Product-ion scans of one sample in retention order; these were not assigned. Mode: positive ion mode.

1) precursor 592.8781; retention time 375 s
85.100 [10]
87.042 [12]
89.058 [42]
102.067 [6]
121.065 [10]
127.143 [7]
133.084 [56]
155.098 [12]
175.096 [9]
177.112 [32]
199.124 [18]
210.116 [10]
221.138 [25]
227.199 [100]
247.204 [14]
254.145 [8]
265.166 [7]
276.155 [11]
291.234 [17]
309.193 [6]
335.262 [7]
377.242 [6]
451.232 [6]
495.257 [8]
521.291 [18]
581.887 [10]
582.380 [7]
584.366 [37]
584.868 [21]
585.376 [14]
589.353 [16]
590.359 [12]
590.404 [12]
590.912 [17]
591.348 [34]
592.880 [77]

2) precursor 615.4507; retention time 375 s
89.058 [14]
121.062 [3]
133.084 [15]
177.111 [9]
221.137 [6]
227.199 [100]
228.202 [19]
247.205 [4]
291.229 [3]
597.420 [13]
598.424 [5]
603.904 [3]
612.910 [4]
615.450 [15]

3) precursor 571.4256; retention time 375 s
89.058 [9]
121.064 [4]
133.084 [11]
177.111 [6]
227.200 [100]
228.203 [13]
247.207 [3]
553.394 [16]
554.393 [4]
571.421 [8]

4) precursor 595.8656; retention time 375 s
87.042 [4]
89.058 [20]
121.063 [5]
133.085 [13]
155.098 [3]
165.090 [3]
177.111 [16]
199.125 [6]
209.117 [3]
221.138 [6]
227.200 [100]
228.204 [17]
247.208 [5]
265.163 [6]
291.230 [4]
451.228 [3]
584.863 [3]
592.882 [17]
593.380 [11]
593.880 [3]
595.860 [60]

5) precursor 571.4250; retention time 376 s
89.058 [13]
133.084 [15]
177.111 [8]
221.138 [4]
227.200 [100]
228.203 [16]
553.396 [15]
554.398 [5]
562.350 [5]
571.427 [12]

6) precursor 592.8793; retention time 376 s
85.099 [25]
89.058 [49]
121.063 [22]
131.069 [11]
133.084 [51]
144.080 [10]
155.096 [7]
163.121 [10]
165.091 [18]
166.086 [9]
177.111 [37]
199.128 [11]
209.115 [9]
211.136 [7]
219.121 [8]
221.143 [10]
227.200 [59]
247.205 [20]
248.211 [8]
265.160 [8]
291.227 [17]
355.223 [11]
407.202 [14]
495.255 [10]
519.314 [7]
521.294 [11]
581.885 [13]
582.389 [9]
584.372 [29]
584.875 [14]
585.390 [8]
589.353 [36]
590.361 [28]
590.412 [8]
591.355 [42]
592.879 [100]

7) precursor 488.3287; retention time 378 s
87.042 [5]
89.057 [7]
121.061 [6]
124.079 [6]
131.062 [2]
133.083 [10]
165.091 [7]
217.104 [2]
221.136 [4]
222.150 [3]
252.258 [2]
297.172 [4]
305.242 [3]
331.166 [4]
419.218 [2]
485.293 [54]
485.792 [47]
486.288 [11]
486.758 [3]
486.798 [5]
488.327 [100]

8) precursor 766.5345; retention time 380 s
85.099 [7]
89.056 [28]
121.063 [6]
131.067 [6]
133.083 [22]
147.075 [8]
165.089 [14]
175.092 [6]
177.112 [13]
193.118 [6]
209.116 [12]
247.206 [19]
261.225 [6]
267.190 [7]
271.150 [11]
273.217 [10]
283.785 [6]
291.232 [20]
335.262 [6]
351.240 [5]
359.208 [6]
381.770 [11]
419.222 [6]
451.246 [6]
467.338 [7]
685.381 [18]
695.433 [6]
699.334 [5]
705.381 [9]
749.495 [7]
763.449 [8]
764.422 [9]
764.495 [10]
764.926 [5]
765.031 [6]
766.538 [100]

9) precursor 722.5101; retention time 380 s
87.043 [17]
89.059 [28]
133.084 [23]
159.114 [9]
161.099 [11]
175.091 [19]
177.114 [13]
187.148 [9]
193.119 [8]
200.150 [9]
219.122 [9]
221.138 [15]
235.146 [8]
247.204 [20]
248.208 [16]
274.131 [8]
274.222 [11]
283.238 [12]
289.162 [10]
291.229 [17]
483.301 [13]
485.291 [15]
545.309 [16]
583.341 [11]
605.328 [18]
641.356 [9]
663.375 [10]
665.342 [28]
666.357 [15]
705.469 [21]
719.442 [10]
719.496 [13]
719.932 [17]
720.455 [21]
720.915 [8]
722.506 [100]

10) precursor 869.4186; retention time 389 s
120.085 [14]
137.097 [8]
141.070 [8]
153.065 [8]
167.086 [10]
179.181 [7]
213.107 [9]
215.182 [8]
265.211 [8]
281.122 [8]
293.229 [8]
308.242 [11]
319.296 [8]
416.743 [7]
425.274 [9]
432.320 [7]
441.270 [8]
497.311 [9]
569.398 [10]
629.326 [7]
647.064 [11]
689.389 [7]
704.065 [9]
747.405 [17]
749.361 [11]
749.399 [10]
750.369 [16]
803.945 [7]
807.005 [7]
807.416 [8]
810.399 [19]
866.633 [9]
867.435 [25]
867.481 [23]
867.549 [23]
869.417 [100]

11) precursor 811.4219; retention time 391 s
81.071 [4]
109.099 [5]
145.104 [8]
163.144 [5]
173.129 [10]
199.139 [5]
213.163 [4]
231.170 [5]
235.180 [4]
247.203 [6]
309.253 [7]
369.066 [4]
391.256 [4]
396.370 [4]
429.301 [6]
451.283 [7]
509.313 [5]
510.326 [4]
511.302 [5]
512.313 [8]
562.622 [4]
571.313 [5]
619.283 [4]
689.383 [4]
691.370 [7]
692.367 [4]
749.413 [7]
751.390 [24]
752.403 [10]
807.495 [9]
807.779 [5]
807.988 [6]
809.373 [5]
809.432 [35]
809.526 [6]
811.411 [100]

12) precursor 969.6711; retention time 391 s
85.098 [4]
119.044 [5]
133.086 [7]
161.121 [6]
169.103 [6]
234.996 [4]
280.219 [5]
289.095 [4]
333.222 [5]
362.178 [5]
399.142 [4]
430.731 [6]
433.302 [5]
437.930 [6]
452.279 [4]
473.286 [5]
493.361 [4]
545.312 [6]
548.323 [5]
553.351 [9]
586.295 [5]
607.319 [7]
610.323 [4]
635.610 [6]
711.452 [4]
730.432 [5]
787.394 [10]
909.458 [5]
909.520 [9]
929.533 [5]
940.927 [4]
966.539 [5]
966.573 [6]
966.715 [6]
967.446 [29]
969.670 [100]

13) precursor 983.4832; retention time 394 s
87.041 [5]
116.055 [3]
133.083 [6]
159.115 [5]
223.147 [4]
243.179 [3]
321.243 [3]
325.221 [3]
335.162 [4]
418.247 [3]
467.323 [4]
501.428 [3]
526.206 [4]
561.341 [5]
564.332 [5]
621.373 [5]
623.349 [4]
681.369 [6]
683.380 [8]
694.091 [3]
742.400 [4]
743.385 [4]
802.427 [4]
803.427 [6]
861.459 [4]
863.449 [5]
921.478 [7]
923.466 [14]
923.764 [4]
924.449 [4]
945.012 [3]
979.496 [6]
980.484 [4]
981.262 [3]
981.515 [28]
983.488 [100]

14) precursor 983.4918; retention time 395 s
81.068 [4]
109.133 [3]
147.115 [7]
165.100 [3]
165.924 [3]
175.114 [3]
184.117 [4]
185.135 [3]
247.183 [4]
361.281 [4]
392.268 [3]
454.341 [4]
487.298 [3]
501.332 [3]
563.328 [9]
623.354 [8]
624.363 [5]
683.385 [8]
743.392 [8]
743.440 [4]
744.396 [5]
801.450 [7]
802.447 [5]
803.417 [5]
812.016 [4]
861.509 [4]
863.455 [12]
864.455 [6]
921.499 [4]
922.477 [6]
923.458 [12]
924.464 [10]
950.812 [5]
979.540 [5]
981.507 [22]
983.483 [100]

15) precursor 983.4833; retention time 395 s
95.082 [3]
101.057 [4]
129.065 [4]
133.084 [3]
144.088 [3]
149.131 [6]
159.111 [4]
180.145 [4]
188.149 [4]
223.144 [4]
239.146 [3]
242.197 [4]
421.313 [4]
481.332 [6]
561.369 [4]
613.481 [3]
623.357 [8]
681.388 [4]
683.384 [9]
684.381 [4]
741.444 [4]
743.388 [7]
744.403 [4]
803.431 [5]
804.436 [5]
863.010 [6]
863.435 [7]
863.480 [4]
893.821 [4]
923.465 [17]
923.526 [4]
924.455 [9]
979.490 [4]
980.584 [5]
981.502 [40]
983.488 [100]

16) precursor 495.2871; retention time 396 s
81.067 [7]
89.054 [5]
98.979 [5]
122.994 [6]
135.116 [4]
137.127 [5]
146.053 [6]
161.097 [6]
189.168 [15]
197.140 [4]
218.119 [4]
227.133 [4]
231.209 [8]
253.223 [4]
254.180 [5]
257.167 [5]
289.185 [6]
293.693 [7]
310.956 [7]
311.206 [9]
325.270 [6]
340.160 [7]
363.177 [6]
371.049 [5]
375.251 [29]
433.268 [13]
433.298 [13]
435.270 [30]
436.270 [8]
440.364 [5]
475.302 [5]
475.363 [5]
492.290 [10]
492.817 [9]
493.312 [30]
495.289 [100]

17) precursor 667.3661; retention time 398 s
89.057 [8]
147.116 [6]
159.114 [4]
177.111 [4]
188.111 [4]
189.160 [4]
221.140 [8]
316.735 [5]
317.207 [4]
330.244 [4]
367.257 [6]
368.260 [4]
369.355 [4]
427.277 [11]
427.848 [5]
446.965 [5]
461.281 [4]
485.328 [7]
486.327 [4]
487.322 [4]
492.328 [4]
547.325 [14]
548.323 [4]
549.321 [5]
605.362 [10]
607.335 [29]
608.332 [6]
613.343 [5]
628.265 [4]
631.796 [4]
639.319 [4]
663.466 [8]
664.397 [8]
665.397 [16]
665.472 [5]
667.365 [100]

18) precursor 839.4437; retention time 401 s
89.057 [10]
134.095 [7]
139.109 [8]
143.106 [8]
164.926 [7]
212.163 [7]
247.205 [8]
327.200 [8]
418.297 [10]
453.317 [7]
471.140 [7]
539.340 [14]
540.379 [7]
599.347 [18]
601.394 [8]
612.421 [7]
613.364 [8]
657.355 [8]
657.399 [13]
658.398 [8]
659.380 [20]
663.037 [8]
679.372 [7]
692.411 [9]
719.404 [21]
721.415 [8]
773.118 [8]
777.438 [15]
778.431 [7]
779.414 [24]
780.411 [12]
799.437 [8]
835.452 [16]
835.963 [7]
837.470 [53]
839.448 [100]

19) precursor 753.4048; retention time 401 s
121.063 [6]
133.082 [4]
134.944 [3]
157.096 [4]
157.122 [5]
177.109 [10]
211.131 [5]
227.181 [3]
241.195 [7]
320.213 [3]
361.188 [3]
453.300 [7]
511.336 [7]
513.317 [21]
532.608 [3]
571.377 [4]
573.343 [19]
574.348 [8]
608.360 [4]
625.333 [4]
631.371 [5]
633.364 [15]
634.368 [3]
655.362 [4]
691.417 [5]
692.398 [6]
693.085 [4]
693.393 [19]
694.400 [8]
747.843 [4]
750.395 [4]
750.469 [4]
751.084 [5]
751.360 [4]
751.423 [34]
753.408 [100]

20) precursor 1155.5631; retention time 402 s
133.084 [15]
143.107 [18]
193.099 [29]
195.115 [13]
221.149 [12]
344.750 [13]
415.337 [12]
463.284 [22]
471.327 [16]
591.058 [12]
614.397 [14]
675.378 [15]
731.391 [16]
741.738 [15]
754.414 [14]
795.424 [31]
838.054 [12]
855.465 [17]
913.528 [14]
973.528 [19]
975.506 [54]
976.500 [24]
982.508 [13]
989.785 [19]
1033.520 [13]
1034.540 [16]
1035.519 [22]
1036.509 [21]
1093.575 [18]
1095.513 [25]
1096.542 [27]
1107.187 [14]
1140.262 [12]
1152.581 [26]
1153.575 [100]
1153.715 [20]

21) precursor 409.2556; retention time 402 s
87.040 [7]
128.951 [5]
143.110 [10]
151.144 [11]
165.114 [13]
171.980 [11]
173.132 [5]
217.197 [8]
218.018 [7]
225.098 [8]
235.131 [8]
243.096 [7]
263.201 [9]
289.218 [22]
295.192 [10]
347.221 [7]
349.238 [45]
350.207 [6]
405.251 [6]
409.258 [100]

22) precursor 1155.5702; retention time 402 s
133.090 [6]
159.120 [8]
167.085 [11]
203.103 [6]
209.061 [6]
237.162 [8]
250.150 [7]
319.172 [7]
327.197 [8]
533.363 [9]
547.321 [7]
677.364 [7]
729.847 [7]
855.514 [6]
897.455 [7]
911.560 [7]
915.464 [16]
917.503 [11]
943.368 [7]
974.543 [8]
975.470 [8]
976.506 [12]
977.509 [8]
1035.520 [11]
1036.548 [10]
1091.560 [7]
1093.561 [10]
1095.548 [32]
1095.611 [8]
1096.531 [14]
1097.554 [7]
1137.669 [7]
1151.558 [11]
1151.673 [7]
1153.575 [39]
1155.568 [100]

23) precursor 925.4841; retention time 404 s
87.039 [8]
93.063 [7]
132.089 [7]
143.085 [9]
144.074 [7]
149.131 [9]
172.123 [7]
197.134 [14]
351.275 [6]
371.219 [7]
392.069 [8]
409.294 [6]
425.224 [11]
561.383 [7]
565.352 [9]
625.395 [9]
683.426 [8]
685.367 [7]
685.419 [6]
727.439 [6]
743.430 [13]
744.888 [7]
745.409 [13]
746.434 [6]
805.453 [15]
806.469 [9]
833.494 [9]
852.136 [7]
863.480 [10]
865.469 [28]
866.446 [9]
912.494 [7]
921.530 [10]
922.526 [10]
923.500 [50]
925.475 [100]

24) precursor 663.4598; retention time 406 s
91.052 [7]
121.097 [9]
123.114 [14]
133.098 [15]
145.103 [14]
147.118 [14]
161.130 [13]
177.105 [10]
195.093 [9]
203.173 [11]
205.200 [7]
221.102 [9]
221.135 [8]
232.124 [15]
254.140 [8]
287.150 [7]
418.283 [8]
421.243 [7]
427.279 [13]
487.297 [12]
546.350 [9]
547.326 [17]
548.330 [13]
585.356 [15]
586.343 [9]
586.371 [9]
601.349 [7]
605.363 [12]
607.345 [45]
608.353 [9]
623.057 [7]
660.900 [7]
661.417 [16]
661.495 [7]
661.774 [8]
663.468 [100]

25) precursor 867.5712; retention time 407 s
133.081 [5]
133.101 [4]
149.092 [3]
169.097 [3]
175.147 [3]
177.114 [8]
183.117 [3]
213.154 [4]
247.200 [4]
255.227 [4]
256.209 [4]
291.230 [6]
311.242 [3]
319.194 [3]
321.226 [4]
327.111 [4]
389.234 [4]
469.875 [3]
529.916 [4]
565.369 [3]
638.367 [3]
657.319 [5]
684.429 [3]
721.453 [4]
750.416 [4]
778.525 [5]
807.414 [5]
836.536 [4]
837.082 [3]
841.514 [4]
852.238 [3]
863.493 [4]
864.024 [3]
864.598 [4]
865.050 [3]
867.571 [100]

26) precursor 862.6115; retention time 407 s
102.064 [7]
131.066 [18]
175.093 [6]
187.143 [6]
221.066 [6]
221.143 [7]
244.011 [6]
247.240 [8]
255.232 [100]
256.237 [23]
259.024 [7]
291.231 [7]
309.170 [7]
329.178 [6]
372.086 [7]
426.933 [6]
495.256 [7]
505.334 [6]
532.440 [6]
581.331 [7]
607.212 [6]
612.550 [9]
619.319 [8]
624.205 [7]
640.426 [6]
665.311 [8]
677.846 [7]
685.433 [7]
688.427 [7]
803.466 [7]
811.498 [8]
859.038 [7]
859.212 [7]
859.429 [6]
859.569 [10]
862.619 [53]

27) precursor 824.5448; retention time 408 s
123.112 [3]
159.102 [3]
177.114 [3]
178.123 [3]
195.118 [3]
208.129 [3]
214.825 [4]
230.080 [4]
247.220 [4]
252.851 [3]
255.219 [3]
256.232 [3]
285.258 [3]
311.187 [3]
440.424 [3]
523.312 [7]
525.274 [3]
600.303 [3]
643.362 [3]
670.815 [3]
684.100 [4]
735.472 [3]
763.376 [5]
763.398 [4]
763.434 [5]
765.423 [4]
769.367 [3]
769.459 [3]
789.891 [3]
818.456 [3]
820.499 [4]
820.568 [4]
820.987 [3]
821.418 [3]
821.584 [6]
824.544 [100]

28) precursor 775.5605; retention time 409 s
89.060 [10]
133.082 [11]
135.115 [5]
163.146 [5]
177.114 [4]
210.152 [3]
247.202 [5]
254.140 [3]
255.231 [100]
256.237 [24]
299.232 [3]
551.306 [6]
579.369 [3]
585.343 [3]
598.528 [4]
613.330 [3]
757.531 [4]
758.515 [4]
770.127 [3]
772.143 [3]
773.292 [3]
775.568 [18]

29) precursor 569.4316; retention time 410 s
89.058 [7]
126.087 [7]
127.092 [3]
133.089 [4]
137.092 [3]
141.082 [3]
165.103 [3]
168.103 [5]
177.131 [3]
190.171 [4]
221.144 [3]
230.123 [3]
232.173 [3]
235.795 [3]
254.136 [4]
281.179 [5]
316.258 [3]
331.165 [4]
371.222 [9]
408.325 [6]
426.335 [3]
427.332 [6]
428.310 [3]
444.349 [91]
445.349 [23]
511.289 [4]
511.326 [4]
548.391 [3]
550.334 [4]
551.417 [5]
552.425 [8]
553.438 [5]
560.302 [4]
567.314 [8]
567.378 [7]
569.433 [100]

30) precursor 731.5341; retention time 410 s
87.044 [4]
89.058 [12]
133.083 [9]
217.107 [3]
255.231 [100]
256.235 [13]
311.273 [4]
713.481 [4]
713.507 [5]
714.494 [3]
731.537 [19]

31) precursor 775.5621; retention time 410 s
89.058 [10]
133.083 [14]
135.105 [6]
150.131 [5]
162.144 [5]
177.111 [9]
183.115 [5]
187.124 [6]
188.106 [5]
197.220 [5]
221.133 [5]
254.219 [6]
254.282 [6]
255.230 [100]
256.232 [16]
264.208 [6]
266.164 [6]
273.755 [5]
291.232 [5]
397.727 [9]
406.744 [5]
439.781 [7]
469.180 [5]
501.366 [8]
596.734 [9]
685.842 [6]
692.314 [5]
727.792 [6]
734.098 [5]
746.430 [5]
757.521 [13]
772.533 [11]
773.475 [10]
773.632 [5]
773.799 [6]
775.568 [38]

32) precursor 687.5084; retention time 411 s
89.057 [4]
133.084 [9]
255.231 [100]
256.238 [14]
463.250 [5]
669.474 [6]
670.473 [4]
687.512 [16]

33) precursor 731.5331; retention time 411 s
89.056 [5]
133.085 [7]
143.083 [3]
173.125 [3]
177.110 [5]
177.166 [3]
255.231 [100]
256.234 [14]
491.327 [4]
713.515 [4]
731.528 [19]

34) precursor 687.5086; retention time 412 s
133.086 [7]
255.230 [100]
256.232 [11]
463.246 [5]
669.480 [10]
687.509 [12]

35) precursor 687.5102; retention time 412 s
177.110 [8]
255.231 [100]
256.233 [17]
257.237 [3]
669.481 [16]
670.480 [8]
684.470 [4]
687.510 [24]

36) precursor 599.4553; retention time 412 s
255.230 [100]
256.235 [9]
257.234 [5]
581.428 [12]
582.424 [4]
599.455 [13]

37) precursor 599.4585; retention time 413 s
133.085 [4]
177.109 [5]
255.231 [100]
256.235 [12]
581.427 [18]
582.433 [4]
599.463 [13]

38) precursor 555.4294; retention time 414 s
133.085 [5]
255.232 [100]
256.233 [17]
537.398 [17]
538.402 [6]
553.341 [6]
555.430 [5]

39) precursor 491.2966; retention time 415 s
81.067 [5]
89.060 [4]
95.081 [9]
108.087 [5]
109.102 [5]
117.090 [4]
135.078 [5]
147.114 [4]
177.112 [4]
177.162 [9]
203.178 [7]
217.164 [4]
225.171 [4]
233.223 [8]
255.002 [6]
255.230 [100]
256.232 [4]
271.247 [4]
283.170 [5]
294.262 [4]
315.203 [4]
353.268 [5]
412.318 [5]
412.363 [4]
413.292 [11]
431.283 [5]
433.295 [5]
435.273 [11]
452.803 [4]
471.364 [6]
473.355 [4]
488.373 [5]
488.443 [5]
488.812 [6]
489.324 [9]
491.297 [90]

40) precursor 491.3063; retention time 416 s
80.014 [4]
81.068 [6]
87.046 [5]
89.054 [4]
120.978 [4]
121.102 [6]
141.125 [5]
149.130 [5]
177.162 [4]
180.108 [4]
219.075 [4]
233.232 [14]
234.168 [5]
247.091 [3]
251.204 [4]
255.231 [100]
256.232 [26]
284.180 [6]
291.269 [4]
292.226 [3]
293.241 [4]
353.276 [6]
354.273 [6]
375.249 [14]
379.046 [4]
392.786 [4]
403.301 [4]
405.185 [4]
413.294 [7]
413.333 [4]
433.294 [4]
435.262 [8]
454.339 [4]
488.319 [6]
489.358 [8]
489.431 [4]

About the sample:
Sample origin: Homo sapiens
Instrument: maXis impact HD
Run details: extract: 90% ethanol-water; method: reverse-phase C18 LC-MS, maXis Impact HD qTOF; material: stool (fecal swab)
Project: American Gut Phase 1 - Metabolomics
Tags: human, stool, fecal, metabolome
